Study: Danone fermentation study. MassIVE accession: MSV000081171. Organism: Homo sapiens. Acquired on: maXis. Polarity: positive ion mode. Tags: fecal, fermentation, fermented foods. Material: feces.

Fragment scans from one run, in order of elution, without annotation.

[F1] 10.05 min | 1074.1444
#m/e;norm. int.
988.649;15
989.173;12
989.580;6
989.687;100
990.192;94
990.687;61
991.194;29
991.700;14
992.186;4

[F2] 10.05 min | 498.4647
#m/e;norm. int.
87.042;12
90.979;7
98.102;4
99.115;5
101.069;7
121.064;5
131.085;4
158.963;9
160.970;4
175.150;4
177.109;4
190.901;8
203.097;5
212.232;5
233.233;4
272.978;4
296.016;4
303.148;4
315.300;4
339.157;5
463.433;6
478.798;5
480.461;9
481.445;7
482.451;10
496.012;6
496.336;10
498.468;100

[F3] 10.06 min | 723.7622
#m/e;norm. int.
125.098;4
280.269;4
337.112;4
365.133;6
439.249;6
495.275;4
557.511;4
603.394;4
641.472;4
653.134;4
666.462;4
667.451;60
667.671;4
667.791;100
668.129;47
668.183;5
668.259;4
668.459;25
668.796;14
669.124;5
685.424;11
686.426;7
719.992;5
720.486;14
720.604;7
721.508;9
721.566;11
721.618;7

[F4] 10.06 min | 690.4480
#m/e;norm. int.
87.043;8
99.079;6
117.091;6
233.179;8
403.245;5
447.291;5
496.828;5
512.299;6
648.777;5
666.756;4
667.456;89
667.794;100
668.128;39
668.462;32
668.803;13
669.130;5
679.444;4
686.799;34
687.137;43
687.475;18
687.561;5
687.773;5
687.812;13
688.121;4
688.520;7

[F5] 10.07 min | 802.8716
#m/e;norm. int.
81.031;10
87.045;31
117.088;8
200.117;6
337.104;6
359.204;6
408.759;5
428.325;5
510.270;5
524.353;7
526.261;9
667.453;6
667.789;9
725.510;6
760.523;7
783.870;7
784.218;11
799.529;7
799.596;9
800.555;32
800.885;28
801.042;8
801.213;36
802.878;100

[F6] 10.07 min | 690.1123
#m/e;norm. int.
101.060;5
101.101;7
190.907;5
250.187;5
382.355;7
403.261;6
525.355;5
621.431;8
667.457;71
667.715;5
667.788;100
668.128;60
668.459;35
668.795;12
686.457;38
686.571;7
686.639;5
686.806;43
686.874;6
687.067;5
687.139;45
687.440;13
687.479;19
687.558;8
687.804;11
688.000;4
688.147;9
688.611;4

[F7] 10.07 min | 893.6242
#m/e;norm. int.
115.074;12
117.093;9
175.131;7
226.950;7
244.164;6
284.873;6
295.177;7
337.112;7
371.241;7
497.324;8
539.864;9
613.428;11
667.452;8
667.496;6
669.461;7
679.474;7
708.544;6
784.196;7
795.555;7
839.946;8
854.570;7
874.617;7
890.608;7
891.147;16
891.524;8
891.640;27
891.698;9
893.621;100

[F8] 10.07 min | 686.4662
#m/e;norm. int.
117.091;9
190.902;8
205.127;7
235.156;8
259.798;7
385.231;6
403.254;7
495.328;8
525.351;7
558.296;6
620.436;7
627.246;7
639.066;6
667.459;82
667.600;6
667.783;33
668.127;20
668.470;12
679.146;7
679.449;7
682.554;6
683.431;11
683.520;7
683.628;10
683.959;7
684.805;9
686.465;100

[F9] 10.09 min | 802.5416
#m/e;norm. int.
87.044;16
99.079;8
101.093;11
115.074;8
117.092;7
123.079;6
176.143;6
200.116;7
233.180;8
295.853;6
316.209;10
337.102;12
447.293;8
526.262;8
668.129;10
668.460;6
689.458;7
731.199;6
745.556;7
775.591;6
783.533;10
784.203;10
795.558;6
799.566;15
799.654;12
800.541;29
800.882;33
802.536;100

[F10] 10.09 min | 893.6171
#m/e;norm. int.
87.046;9
101.072;7
117.089;8
157.101;11
157.123;14
215.151;8
295.183;7
313.197;7
315.870;8
563.390;6
581.423;7
582.416;6
583.900;8
613.410;7
743.382;11
783.869;11
814.554;7
815.042;9
841.224;8
841.931;11
842.583;8
865.097;6
890.692;10
891.155;20
891.542;9
891.651;32
891.710;6
893.622;100

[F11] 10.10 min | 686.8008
#m/e;norm. int.
87.046;7
99.079;10
117.092;6
186.123;7
247.832;5
262.170;5
272.176;5
305.869;5
380.245;5
387.238;5
445.271;6
561.369;5
563.381;4
582.379;5
622.450;6
630.548;5
667.457;53
667.785;34
668.130;25
668.461;12
679.460;7
683.422;7
683.484;7
684.468;7
684.818;7
685.136;6
686.803;100

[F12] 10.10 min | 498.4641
#m/e;norm. int.
90.964;3
94.065;3
95.089;3
101.070;3
149.132;2
158.964;4
161.131;3
164.144;3
167.181;3
174.134;4
193.195;3
232.142;4
233.186;3
239.173;3
241.269;3
273.222;3
294.907;4
406.281;3
453.312;3
456.993;3
471.479;3
480.455;2
481.448;7
482.441;3
495.762;5
496.334;2
496.463;3
498.466;100

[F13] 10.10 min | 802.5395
#m/e;norm. int.
81.031;13
87.043;27
88.048;8
99.083;8
117.090;12
157.122;9
200.118;9
203.126;8
337.103;7
430.285;7
502.253;7
583.393;7
667.453;8
700.291;7
735.494;10
778.544;7
783.867;16
798.897;10
799.482;8
799.584;10
799.658;12
799.906;9
800.043;10
800.552;53
800.731;10
800.898;48
802.537;100

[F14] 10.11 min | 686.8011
#m/e;norm. int.
87.045;4
99.084;5
115.074;3
117.092;3
157.106;4
157.121;4
175.130;5
186.120;4
363.911;4
389.256;4
438.788;5
447.304;4
503.322;5
505.343;4
563.394;3
619.408;3
667.458;17
667.794;16
668.127;7
668.461;13
679.470;4
683.469;4
683.536;5
683.941;4
684.487;6
684.812;4
685.138;8
686.802;100

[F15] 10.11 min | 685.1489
#m/e;norm. int.
87.042;49
99.082;45
117.090;45
157.100;36
186.126;32
233.173;31
244.167;88
267.178;33
306.207;36
325.213;53
338.116;29
363.243;36
389.249;45
438.283;47
495.822;33
554.373;44
621.426;30
667.452;70
667.792;100
679.149;36
679.457;40
681.456;42
681.537;34
681.620;35
682.643;31
683.439;48
683.567;31
685.148;37

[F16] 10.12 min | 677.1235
#m/e;norm. int.
337.104;62
338.110;4
365.135;100
366.139;22
367.142;3
673.454;6
673.790;3
675.467;10
677.121;20

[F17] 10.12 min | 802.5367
#m/e;norm. int.
81.035;13
87.043;28
117.091;12
186.122;8
229.144;7
244.171;6
271.158;6
276.844;6
295.854;8
337.104;12
526.272;6
531.338;6
668.133;6
758.454;8
783.535;7
783.877;6
787.552;6
798.873;7
798.914;6
799.237;6
799.536;14
800.551;23
800.888;60
802.541;100

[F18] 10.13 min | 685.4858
#m/e;norm. int.
99.081;72
115.079;34
117.092;100
186.128;39
233.172;57
286.863;35
306.208;52
313.198;64
322.215;31
331.212;32
363.908;67
389.257;38
438.292;56
447.295;45
467.313;45
496.322;34
505.337;50
561.357;40
621.409;37
667.468;44
667.783;78
679.449;43
682.601;39
683.149;36
683.468;36

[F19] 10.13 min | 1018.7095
#m/e;norm. int.
99.081;4
101.073;3
175.117;3
233.171;4
242.151;3
485.329;4
505.363;3
546.398;3
563.384;4
621.399;3
677.412;3
735.488;4
737.498;7
851.560;4
853.625;4
911.628;3
989.674;18
990.201;18
990.695;7
991.178;5
1015.205;5
1015.653;5
1015.711;6
1016.230;13
1016.741;18
1016.826;3
1017.028;4
1018.706;100

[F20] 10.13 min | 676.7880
#m/e;norm. int.
81.032;6
99.080;4
117.091;6
233.175;3
247.829;4
305.197;3
337.104;41
338.111;8
365.136;100
366.137;20
438.276;5
673.114;6
673.495;6
673.552;3
676.784;17

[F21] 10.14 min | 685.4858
#m/e;norm. int.
81.032;36
87.044;19
99.080;63
115.077;35
117.090;33
157.123;30
186.126;25
215.146;21
247.829;34
267.176;30
286.188;21
286.860;19
302.210;20
325.213;18
337.106;22
363.915;19
383.257;20
438.788;23
447.291;19
525.352;19
621.413;27
667.459;58
667.796;49
668.461;20
679.459;33
683.610;18
685.487;100

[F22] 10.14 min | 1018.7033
#m/e;norm. int.
87.044;5
115.075;6
117.092;6
282.193;3
337.103;3
389.251;4
505.347;4
621.406;5
680.464;4
735.484;3
737.499;5
738.517;3
903.129;3
911.630;4
988.664;3
989.671;6
990.185;10
991.202;4
1014.745;5
1015.225;5
1015.631;4
1015.720;10
1016.013;3
1016.230;16
1016.693;4
1016.751;18
1017.203;6
1018.706;100

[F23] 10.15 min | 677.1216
#m/e;norm. int.
81.031;6
87.044;6
99.077;4
166.125;4
266.837;4
267.180;5
305.200;3
331.221;3
337.105;47
338.106;6
351.231;3
363.914;4
365.136;100
366.143;20
380.240;3
408.255;4
409.262;5
447.301;4
466.308;5
467.315;8
505.337;5
563.393;4
631.397;5
673.969;3
674.474;4
674.560;3
675.466;7
677.123;43

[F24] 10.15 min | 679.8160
#m/e;norm. int.
87.044;5
115.076;4
117.092;7
157.104;3
175.132;6
186.119;4
302.217;3
337.105;61
338.104;10
343.902;3
356.932;4
365.135;100
366.139;28
367.142;5
409.256;4
438.281;3
447.291;5
563.363;3
621.425;4
676.403;4
676.454;5
676.789;37
677.122;42
677.284;3
677.409;28
677.450;31
677.803;8
678.130;4

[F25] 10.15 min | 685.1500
#m/e;norm. int.
81.032;26
87.043;32
117.089;69
157.102;27
157.126;25
175.130;29
186.124;24
233.168;24
244.167;29
247.831;27
267.180;52
302.207;34
305.872;27
306.209;21
325.217;48
337.103;23
371.242;26
380.255;27
389.247;31
402.947;28
438.790;27
496.327;33
677.444;48
679.466;63
683.529;25
685.147;100

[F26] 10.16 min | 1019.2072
#m/e;norm. int.
87.044;7
159.145;2
291.214;2
337.104;2
412.778;2
506.344;2
563.380;3
667.802;2
679.452;4
737.495;2
854.574;2
931.152;2
967.659;2
989.674;6
989.728;3
990.189;3
990.696;3
1011.389;2
1012.079;2
1015.205;9
1015.730;4
1016.229;19
1016.733;14
1017.125;3
1017.231;15
1017.587;4
1017.697;54
1019.210;100

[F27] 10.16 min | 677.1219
#m/e;norm. int.
81.031;4
99.081;4
117.091;6
233.179;3
267.177;4
331.208;3
337.104;46
338.107;6
365.136;100
366.140;15
438.293;7
445.281;4
466.300;3
573.367;3
621.415;4
675.452;7
677.126;30

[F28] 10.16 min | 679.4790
#m/e;norm. int.
115.072;3
117.090;7
175.130;3
215.144;3
305.874;3
313.206;3
337.104;56
338.109;9
365.136;100
366.138;19
380.246;4
447.292;4
525.846;4
631.402;4
676.460;5
676.789;26
677.125;27
677.413;24
677.458;21
677.791;11

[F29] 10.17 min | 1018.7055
#m/e;norm. int.
87.043;4
117.092;2
157.118;2
175.133;3
447.286;3
505.331;2
563.379;4
679.440;1
737.496;2
795.545;3
796.556;2
851.577;2
853.589;2
912.633;2
969.674;2
989.608;1
989.696;1
990.191;3
990.674;1
995.669;1
996.855;1
1015.222;5
1015.716;6
1016.054;1
1016.238;15
1016.612;2
1016.730;12
1018.707;100

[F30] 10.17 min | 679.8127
#m/e;norm. int.
81.031;5
117.088;4
175.133;5
185.112;3
215.142;4
233.172;6
273.186;4
337.104;55
338.108;7
350.214;3
351.236;4
365.136;100
366.141;19
389.256;5
409.263;8
447.292;6
503.311;3
525.346;5
554.389;3
583.394;3
621.421;6
676.480;4
676.789;22
677.124;28
677.413;20
677.456;18
677.794;4
